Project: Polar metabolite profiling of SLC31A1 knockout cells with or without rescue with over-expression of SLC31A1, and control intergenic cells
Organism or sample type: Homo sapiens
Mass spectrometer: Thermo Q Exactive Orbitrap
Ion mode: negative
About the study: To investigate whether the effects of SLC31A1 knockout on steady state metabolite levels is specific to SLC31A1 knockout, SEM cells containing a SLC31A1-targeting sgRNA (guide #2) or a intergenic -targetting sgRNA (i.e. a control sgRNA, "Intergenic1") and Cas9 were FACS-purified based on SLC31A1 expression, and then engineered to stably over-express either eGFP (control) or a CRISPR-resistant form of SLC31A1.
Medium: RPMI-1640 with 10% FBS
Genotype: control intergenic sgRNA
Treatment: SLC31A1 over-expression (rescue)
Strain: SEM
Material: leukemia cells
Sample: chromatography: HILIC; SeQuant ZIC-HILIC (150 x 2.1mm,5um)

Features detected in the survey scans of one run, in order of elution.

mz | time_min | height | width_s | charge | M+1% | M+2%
216.993 | 6.52 | 3.5e5 | 41 | - | - | -
460.901 | 6.55 | 1.5e6 | 64 | - | - | -
198.041 | 6.55 | 5.1e5 | 30 | - | - | -
139.051 | 6.58 | 1.1e6 | 17 | - | - | -
122.025 | 6.58 | 7.7e5 | 11 | - | - | -
177.041 | 6.58 | 3.7e5 | 11 | - | - | -
154.003 | 6.58 | 3.2e5 | 6 | - | - | -
459.907 | 6.60 | 5.4e5 | 50 | - | - | -
116.929 | 6.63 | 4.8e5 | 10 | - | - | -
228.013 | 6.66 | 3.8e6 | 3 | - | - | -
98.743 | 6.66 | 3.7e6 | 5 | - | - | -
394.931 | 6.66 | 3.7e6 | 3 | 1 | 11 | -
303.974 | 6.66 | 3.4e6 | 3 | - | - | -
395.000 | 6.66 | 3.2e6 | 3 | - | - | -
130.087 | 6.66 | 2.3e6 | 18 | - | - | -
261.980 | 6.66 | 2.1e6 | 3 | - | - | -
398.957 | 6.66 | 2.1e6 | 3 | 1 | 10 | -
261.042 | 6.66 | 1.9e6 | 3 | - | - | -
272.003 | 6.66 | 1.9e6 | 4 | - | - | -
394.923 | 6.66 | 1.9e6 | 5 | - | - | -
395.173 | 6.66 | 1.6e6 | 5 | - | - | -
151.981 | 6.66 | 1.6e6 | 6 | 1 | 10 | -
321.986 | 6.66 | 1.4e6 | 5 | - | - | -
372.958 | 6.66 | 1.3e6 | 3 | - | - | -
343.967 | 6.66 | 1.2e6 | 3 | - | - | -
181.992 | 6.66 | 1.2e6 | 6 | - | - | -
185.969 | 6.66 | 1.1e6 | 5 | - | - | -
834.901 | 6.66 | 1.1e6 | 5 | - | - | -
379.007 | 6.66 | 8.9e5 | 5 | - | - | -
422.996 | 6.66 | 8.6e5 | 4 | - | - | -
87.996 | 6.66 | 8.5e5 | 6 | - | - | -
245.971 | 6.66 | 7.5e5 | 5 | - | - | -
277.996 | 6.66 | 7.5e5 | 5 | - | - | -
432.920 | 6.66 | 6.8e5 | 3 | - | - | -
135.986 | 6.66 | 6.2e5 | 6 | - | - | -
301.011 | 6.66 | 5.1e5 | 5 | - | - | -
87.995 | 6.66 | 5.1e5 | 6 | - | - | -
226.018 | 6.66 | 4.6e5 | 4 | - | - | -
151.994 | 6.66 | 4.1e5 | 41 | - | - | -
348.012 | 6.66 | 3.4e5 | 5 | - | - | -
88.105 | 6.66 | 3.4e5 | 8 | - | - | -
568.983 | 6.68 | 4.0e5 | 17 | - | - | -
495.977 | 6.68 | 3.6e5 | 25 | - | - | -
270.102 | 6.71 | 3.5e5 | 20 | - | - | -
258.921 | 6.71 | 3.4e5 | 17 | - | - | -
625.950 | 6.74 | 3.6e6 | 91 | - | - | -
461.905 | 6.74 | 3.9e5 | 16 | - | - | -
177.040 | 6.74 | 3.2e5 | 22 | - | - | -
229.987 | 6.76 | 2.7e6 | 3 | - | - | -
394.987 | 6.76 | 2.5e6 | 5 | 1 | 29 | -
277.944 | 6.76 | 1.2e6 | 3 | - | - | -
351.980 | 6.76 | 1.0e6 | 3 | - | - | -
303.975 | 6.76 | 9.2e5 | 3 | - | - | -
395.177 | 6.76 | 8.3e5 | 3 | - | - | -
275.980 | 6.76 | 7.7e5 | 3 | - | - | -
273.977 | 6.76 | 7.3e5 | 3 | - | - | -
261.981 | 6.76 | 5.2e5 | 3 | - | - | -
307.004 | 6.76 | 4.1e5 | 4 | - | - | -
155.010 | 6.76 | 4.2e5 | 16 | - | - | -
137.105 | 6.79 | 5.1e5 | 16 | - | - | -
299.966 | 6.82 | 3.1e5 | 21 | - | - | -
99.007 | 6.84 | 5.1e5 | 37 | - | - | -
834.903 | 6.84 | 3.9e5 | 10 | - | - | -
395.168 | 6.84 | 3.2e5 | 14 | - | - | -
498.952 | 6.86 | 4.5e5 | 26 | - | - | -
229.986 | 6.87 | 2.4e6 | 3 | - | - | -
72.993 | 6.87 | 1.3e6 | 27 | - | - | -
141.017 | 6.87 | 1.2e6 | 22 | - | - | -
394.756 | 6.87 | 5.5e5 | 11 | - | - | -
154.004 | 6.87 | 3.8e5 | 10 | - | - | -
121.030 | 6.87 | 3.6e5 | 32 | - | - | -
395.182 | 6.87 | 3.4e5 | 7 | - | - | -
422.996 | 6.87 | 3.4e5 | 6 | - | - | -
497.889 | 6.87 | 3.3e5 | 14 | - | - | -
272.883 | 6.92 | 6.6e5 | 19 | - | - | -
194.906 | 6.92 | 3.3e6 | 19 | - | - | -
195.906 | 6.92 | 6.3e5 | 18 | - | - | -
134.048 | 6.92 | 4.2e5 | 22 | - | - | -
477.889 | 6.95 | 4.2e5 | 15 | - | - | -
129.039 | 6.98 | 1.9e6 | 18 | - | - | -
201.026 | 6.98 | 1.6e6 | 24 | - | - | -
213.013 | 6.98 | 4.0e5 | 6 | - | - | -
434.128 | 7.00 | 1.9e6 | 9 | 1 | 20 | -
72.993 | 7.00 | 1.6e6 | 25 | - | - | -
279.060 | 7.00 | 6.0e5 | 5 | - | - | -
163.025 | 7.03 | 2.6e6 | 11 | - | - | -
227.961 | 7.03 | 1.8e6 | 8 | - | - | -
128.039 | 7.03 | 1.5e6 | 6 | - | - | -
261.043 | 7.03 | 1.0e6 | 6 | - | - | -
100.004 | 7.03 | 9.5e5 | 30 | - | - | -
335.043 | 7.03 | 8.7e5 | 8 | - | - | -
328.014 | 7.03 | 5.0e5 | 6 | - | - | -
168.012 | 7.03 | 3.5e5 | 24 | - | - | -
260.046 | 7.03 | 3.4e5 | 3 | - | - | -
266.999 | 7.03 | 3.3e5 | 5 | - | - | -
281.955 | 7.03 | 3.1e5 | 6 | - | - | -
386.974 | 7.05 | 2.6e6 | 8 | - | - | -
365.022 | 7.05 | 1.3e6 | 8 | - | - | -
468.965 | 7.05 | 8.5e5 | 8 | 1 | 21 | -
373.018 | 7.05 | 5.3e5 | 6 | - | - | -
